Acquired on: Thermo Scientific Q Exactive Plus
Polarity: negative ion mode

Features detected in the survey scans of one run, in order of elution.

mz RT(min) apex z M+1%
88.0403 3.39 7.7e4 - -
380.0076 3.40 1.6e5 1 13
332.0964 3.40 8.1e4 1 14
162.8939 3.40 7.6e4 - -
281.0990 3.41 8.0e5 1 9
437.2139 3.41 2.4e5 1 20
286.0908 3.41 1.2e5 1 11
317.0203 3.41 7.8e4 - -
318.0285 3.42 1.0e5 1 18
207.9314 3.47 4.6e5 - -
241.8991 3.49 2.1e5 - -
207.0875 3.51 7.3e5 1 8
178.9779 3.53 8.5e4 - -
236.0566 3.53 7.9e4 1 12
146.9387 3.54 2.0e5 - -
214.8802 3.55 2.0e5 - -
88.9881 3.56 5.6e5 - -
187.8611 3.56 8.0e4 - -
316.1515 3.58 1.8e5 1 15
235.9262 3.61 4.6e5 1 5
221.0668 3.61 1.2e5 1 12
89.0244 3.62 9.5e5 - -
261.0076 3.65 3.0e5 1 10
201.1247 3.65 1.5e5 1 11
147.0664 3.65 1.1e5 1 7
187.1090 3.69 5.8e5 1 9
346.1621 3.69 2.3e5 1 15
231.1352 3.70 2.8e5 1 10
89.0244 3.74 9.5e5 - -
323.0379 3.77 1.3e5 1 11
227.1403 3.78 1.4e5 1 12
158.0823 3.81 2.0e5 1 9
245.0969 3.81 1.0e5 - -
245.1143 3.82 7.7e5 1 10
227.1039 3.82 1.9e5 1 10
208.0651 3.85 9.6e4 - -
273.1095 3.88 4.0e5 1 11
220.0617 3.89 2.6e5 1 11
214.1087 3.91 7.3e5 1 11
160.0405 3.91 8.3e4 - -
